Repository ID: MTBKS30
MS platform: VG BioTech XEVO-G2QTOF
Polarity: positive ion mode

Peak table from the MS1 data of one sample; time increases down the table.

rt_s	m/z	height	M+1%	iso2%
732	427.385	4.2e2	-	-
732	225.169	5.9e2	-	-
733	335.198	4.3e2	-	-
733	465.342	5.5e2	-	-
733	146.978	4.9e2	-	-
733	171.150	5.8e2	-	-
734	234.964	5.1e2	-	-
734	146.980	6.0e2	-	-
734	335.199	4.1e2	-	-
735	236.961	4.5e2	-	-
735	289.141	6.6e2	-	-
735	245.115	1.1e3	-	-
735	171.147	5.6e2	-	-
736	349.176	4.2e2	-	-
736	171.150	5.1e2	15	-
736	289.144	5.8e2	-	-
736	354.410	5.1e2	-	-
737	226.179	5.0e2	-	-
737	289.139	4.4e2	-	-
737	351.192	4.4e2	-	-
739	234.963	4.8e2	-	-
740	335.199	4.8e2	-	-
740	240.161	6.1e2	-	-
741	289.140	5.6e2	-	-
741	225.168	6.9e2	-	-
742	349.177	4.2e2	-	-
742	124.086	5.1e2	-	-
742	158.118	5.4e2	-	-
742	236.965	5.0e2	-	-
743	289.143	5.3e2	-	-
743	104.107	6.1e2	-	-
743	240.157	4.1e2	-	-
744	240.160	5.0e2	-	-
744	226.178	4.5e2	-	-
744	171.149	5.6e2	-	-
744	225.167	5.2e2	-	-
745	153.139	6.6e2	-	-
746	349.174	4.8e2	-	-
747	226.180	4.3e2	-	-
747	234.963	4.8e2	-	-
747	225.169	7.7e2	-	-
748	289.143	4.5e2	-	-
748	335.196	4.3e2	-	-
749	111.020	5.8e2	-	-
749	559.102	4.7e2	-	-
749	354.412	6.7e2	-	-
749	558.090	6.1e2	-	-
749	124.087	5.2e2	12	-
750	226.179	5.2e2	-	-
750	112.087	4.8e2	-	-
750	182.191	4.1e2	-	-
750	289.140	5.8e2	-	-
750	536.169	5.1e2	-	-
750	153.135	5.5e2	-	-
750	559.094	5.6e2	-	-
751	289.144	6.4e2	-	-
751	234.963	5.6e2	-	-
751	335.194	4.2e2	-	-
751	354.411	4.9e2	-	-
751	226.180	4.2e2	-	-
751	536.168	5.0e2	-	-
752	171.149	4.9e2	-	-
752	289.146	4.4e2	-	-
752	557.094	9.3e2	-	-
752	236.964	5.8e2	-	-
753	158.117	6.0e2	-	-
753	335.200	4.9e2	-	-
753	349.178	4.7e2	-	-
753	225.167	6.8e2	-	-
754	289.144	5.1e2	-	-
754	236.961	4.8e2	-	-
754	112.088	4.0e2	-	-
754	153.138	1.1e3	-	-
754	146.980	1.2e3	-	-
754	289.139	6.2e2	-	-
755	130.159	7.8e2	-	-
755	225.169	6.2e2	-	-
755	240.160	5.9e2	-	-
755	200.164	4.8e2	-	-
756	254.153	4.5e2	-	-
756	112.088	7.8e2	-	-
756	234.963	5.2e2	-	-
756	225.167	9.9e2	-	-
757	234.967	4.4e2	-	-
757	254.155	5.9e2	-	-
757	124.090	4.0e2	-	-
758	226.181	4.7e2	-	-
758	124.086	4.8e2	15	-
758	171.148	4.5e2	-	-
758	104.107	1.0e3	-	-
758	254.154	4.7e2	-	-
759	112.086	8.0e2	-	-
759	240.160	6.4e2	-	-
759	289.143	5.9e2	-	-
760	234.962	5.6e2	-	-
760	236.964	5.0e2	-	-
761	349.182	4.1e2	-	-
762	245.119	5.3e2	-	-
762	124.087	5.5e2	-	-
763	245.116	7.8e2	-	-
763	289.139	5.4e2	-	-
764	245.114	7.8e2	-	-
764	234.964	5.2e2	-	-
765	289.142	6.0e2	-	-
765	234.963	6.1e2	-	-
766	245.116	8.3e2	13	-
766	101.074	5.8e2	-	-
766	289.138	5.7e2	-	-
766	236.962	4.5e2	-	-
766	313.904	9.2e2	-	-
766	392.039	7.6e2	-	-
766	391.045	6.3e2	-	-
766	240.159	5.6e2	-	-
766	251.139	1.2e3	-	-
766	158.118	1.1e3	-	-
766	110.009	9.3e2	-	-
766	190.979	6.5e2	-	-
766	182.023	5.2e2	-	-
766	125.974	4.1e2	-	-
767	433.145	1.3e3	-	-
767	441.115	1.0e3	-	-
767	409.179	8.4e2	-	-
767	143.981	7.1e2	-	-
767	382.927	5.5e2	-	-
767	337.084	5.3e2	-	-
767	138.054	4.3e2	-	-
767	182.984	1.1e3	-	-
767	382.078	8.1e2	-	-
767	142.086	6.9e2	-	-
767	89.505	5.1e2	-	-
767	393.051	4.4e2	-	-
767	449.109	1.0e3	-	-
767	85.078	6.6e2	-	-
767	145.051	5.9e2	-	-
767	399.041	4.6e2	-	-
767	449.101	7.4e2	-	-
767	220.539	7.0e2	-	-
767	353.081	5.9e2	-	-
767	113.098	5.5e2	-	-
767	648.208	4.8e2	61	-
767	225.196	1.3e3	-	-
767	203.562	6.7e2	-	-
767	127.038	6.5e2	-	-
767	137.963	5.6e2	-	-
767	97.028	5.3e2	-	-
767	143.049	4.3e2	-	-
767	445.048	1.2e3	-	-
767	148.060	9.7e2	-	-
767	447.045	6.5e2	30	-
767	648.220	4.7e2	-	-
767	147.075	4.2e2	-	-
767	343.925	6.6e2	-	-
767	160.026	6.2e2	-	-
767	153.959	5.6e2	-	-
767	153.032	5.4e2	-	-
767	313.910	5.3e2	-	-
767	179.997	5.1e2	-	-
767	200.024	4.8e2	-	-
767	282.993	4.4e2	-	-
767	181.987	1.1e3	-	-
767	91.007	6.7e2	-	-
767	144.988	5.0e2	-	-
767	137.967	4.7e2	-	-
767	200.029	4.4e2	-	-
768	113.101	9.8e2	-	-
768	293.887	7.3e2	-	-
768	313.899	5.3e2	-	-
768	94.546	4.6e2	-	-
768	195.993	1.3e3	-	-
768	125.973	5.9e2	-	-
768	176.952	5.2e2	-	-
768	334.907	4.9e2	-	-
768	182.986	1.1e3	-	-
768	158.986	9.6e2	-	-
768	167.014	6.6e2	-	-
768	293.880	4.4e2	-	-
768	109.521	7.5e2	-	-
768	132.531	7.4e2	-	-
768	92.502	6.1e2	-	-
768	92.003	5.7e2	-	-
768	99.969	5.2e2	-	-
768	154.965	6.7e2	-	-
768	117.959	5.1e2	-	-
768	201.976	8.7e2	-	-
768	114.016	8.6e2	-	-
768	163.034	6.1e2	-	-
768	180.004	4.6e2	-	-
768	226.014	4.4e2	-	-
768	293.893	4.3e2	-	-
768	115.964	1.2e3	-	-
768	201.973	9.4e2	-	-
768	141.958	6.0e2	-	-
768	167.011	5.3e2	-	-
768	153.957	4.3e2	-	-
769	203.972	4.5e2	-	-
769	174.956	6.1e2	-	-
769	109.523	4.9e2	-	-
769	128.949	4.2e2	-	-
769	99.512	7.3e2	-	-
769	256.916	6.3e2	-	-
769	125.987	4.9e2	-	-
769	284.913	4.5e2	-	-
769	106.088	4.6e2	-	-
769	102.033	5.3e2	-	-
769	180.000	4.2e2	-	-
770	182.959	1.1e3	-	-
770	165.988	5.6e2	-	-
771	185.989	4.5e2	-	-
771	256.916	4.2e2	-	-
771	154.968	5.1e2	-	-
771	154.966	4.5e2	-	-
771	169.977	4.2e2	-	-
771	167.994	6.4e2	-	-
771	178.993	5.9e2	-	-
772	158.961	9.3e2	20	-
772	165.983	7.4e2	-	-
772	158.986	4.1e2	-	-
772	178.989	5.1e2	-	-
772	140.952	5.8e2	-	-
772	140.996	5.6e2	-	-
772	143.040	5.2e2	-	-
772	130.007	9.4e2	-	-
773	165.981	1.1e3	-	-
773	126.972	1.2e3	-	-
773	149.987	8.0e2	17	-
773	167.998	9.3e2	19	-
773	90.509	6.7e2	-	-
773	154.990	5.3e2	-	-
773	174.956	8.7e2	-	-
774	172.957	6.8e2	-	-
774	176.950	5.1e2	-	-
774	149.987	5.6e2	-	-
774	256.915	7.6e2	-	-
775	182.988	4.3e2	-	-
775	282.910	6.4e2	-	-
775	89.506	4.6e2	-	-
775	241.888	6.8e2	-	-
775	284.911	6.2e2	-	-
775	354.838	5.0e2	-	-
775	160.982	4.7e2	-	-
776	130.005	4.8e2	-	-
776	149.989	5.4e2	-	-
776	254.914	8.0e2	-	-
776	154.967	4.4e2	-	-
776	282.911	1.2e3	-	-
777	186.958	5.9e2	-	-
777	195.997	4.9e2	-	-
777	223.989	5.6e2	-	-
777	169.980	8.1e2	-	-
777	254.910	4.4e2	-	-
778	144.980	5.9e2	-	-
778	195.995	5.8e2	-	-
778	186.980	4.2e2	23	-
778	90.506	4.9e2	-	-
778	111.524	4.1e2	-	-
778	195.991	8.4e2	23	-
780	102.011	5.1e2	-	-
780	182.958	4.4e2	-	-
781	110.521	6.6e2	-	-
782	195.993	6.8e2	-	-
782	159.965	4.6e2	-	-
782	186.982	4.3e2	-	-
783	195.995	5.4e2	-	-
783	154.966	5.9e2	-	-
784	195.992	5.0e2	-	-
784	169.976	9.6e2	-	-
784	126.973	5.8e2	-	-
784	159.970	4.8e2	-	-
785	241.884	5.0e2	-	-
785	182.962	4.8e2	-	-
785	183.988	4.9e2	-	-
785	98.512	4.9e2	-	-
786	126.971	4.6e2	-	-
786	182.959	5.2e2	-	-
786	143.960	4.2e2	-	-
786	169.969	4.6e2	-	-
786	186.979	4.3e2	-	-
787	241.885	4.6e2	-	-
787	154.966	6.4e2	-	-
787	199.988	5.6e2	-	-
788	169.977	9.3e2	-	-
788	195.994	5.7e2	-	-
788	142.960	4.4e2	-	-
789	199.987	5.9e2	-	-
790	199.991	4.3e2	-	-
790	169.976	7.9e2	-	-
790	195.992	4.4e2	-	-
791	156.966	5.5e2	-	-
791	182.964	4.8e2	-	-
791	96.961	4.5e2	-	-
792	159.969	4.5e2	-	-
792	199.985	4.8e2	-	-
793	199.991	4.7e2	-	-
793	158.005	5.5e2	-	-
795	182.962	4.3e2	-	-
796	139.962	5.8e2	12	-
796	97.969	5.4e2	-	-
796	159.962	4.3e2	-	-
798	169.974	6.1e2	10	-
799	156.966	4.2e2	-	-
799	143.959	4.6e2	-	-
799	97.968	5.0e2	-	-
801	143.961	4.7e2	-	-
801	159.966	7.9e2	-	-
801	258.887	5.3e2	-	-
801	139.965	4.8e2	-	-
801	182.962	4.0e2	-	-
801	154.991	5.3e2	-	-
801	145.929	4.3e2	-	-
802	154.993	4.8e2	-	-
802	169.972	4.3e2	-	-
803	171.994	7.3e2	-	-
803	159.962	4.4e2	-	-
803	139.964	4.3e2	-	-
803	142.960	5.4e2	-	-
803	110.020	4.7e2	-	-
804	182.961	4.2e2	-	-
804	163.937	4.2e2	-	-
804	158.003	4.6e2	-	-
804	156.966	4.1e2	14	-
804	97.968	4.2e2	-	-
806	142.962	5.7e2	-	-
806	154.990	4.3e2	-	-
806	139.964	4.9e2	-	-
807	118.942	6.0e2	-	-
808	182.961	5.0e2	-	-
808	142.960	6.5e2	-	-
808	158.004	4.5e2	-	-
810	184.984	4.8e2	-	-
811	97.968	4.7e2	-	-
812	184.984	4.4e2	-	-
813	159.970	8.6e2	-	-
813	163.942	5.2e2	-	-
813	169.976	4.3e2	-	-
813	184.987	5.2e2	-	-
813	117.935	4.6e2	-	-
813	184.985	4.5e2	-	-
814	139.963	5.4e2	-	-
815	143.959	6.4e2	-	-
815	186.953	9.9e2	-	-
815	159.968	9.5e2	18	17
817	142.960	5.4e2	-	-
817	184.986	5.1e2	-	-
818	163.942	4.5e2	-	-
819	142.958	4.4e2	-	-
820	136.952	4.2e2	-	-
820	163.940	8.7e2	-	-
821	142.962	4.5e2	-	-
823	117.935	4.8e2	-	-
823	136.952	4.2e2	-	-
824	139.963	5.5e2	-	-
824	143.958	6.0e2	10	-
824	97.968	4.5e2	-	-
825	184.986	4.3e2	10	-
826	182.988	1.0e3	-	-
830	159.968	1.1e3	-	-
830	136.952	5.3e2	-	-
831	146.937	5.1e2	-	-
832	163.940	7.1e2	-	-
832	97.969	5.1e2	-	-
833	142.961	5.9e2	-	-
834	163.937	6.2e2	-	-
834	136.949	4.5e2	-	-
835	97.967	4.4e2	-	-
835	186.962	4.8e2	-	-
835	142.958	4.9e2	-	-
836	139.962	6.5e2	-	-
837	146.939	5.9e2	-	-
837	139.965	4.1e2	-	-
837	97.969	4.5e2	-	-
838	186.955	8.1e2	-	-
839	146.938	5.3e2	-	-
839	163.940	7.7e2	-	-
839	164.947	4.6e2	-	-
840	186.955	7.0e2	-	-
840	163.944	5.7e2	-	-
840	186.958	6.2e2	-	-
840	184.983	4.1e2	15	-
841	136.953	5.7e2	-	-
841	164.946	4.2e2	-	-
842	130.967	1.1e3	-	-
842	142.961	5.2e2	-	-
843	182.984	6.4e2	-	-
844	143.958	5.2e2	-	-
844	117.934	6.1e2	-	-
844	139.962	4.5e2	-	-
845	139.962	4.3e2	-	-
846	117.934	4.8e2	-	-
846	159.968	9.1e2	7	-
846	146.937	4.3e2	-	-
847	182.985	9.5e2	-	-
848	163.940	8.0e2	-	-
848	136.954	4.3e2	-	-
848	142.960	4.9e2	-	-
849	145.929	4.8e2	-	-
849	139.964	4.5e2	-	-
850	107.950	5.2e2	-	-
850	113.964	8.1e2	-	-
851	136.952	4.6e2	-	-
853	142.962	4.2e2	-	-
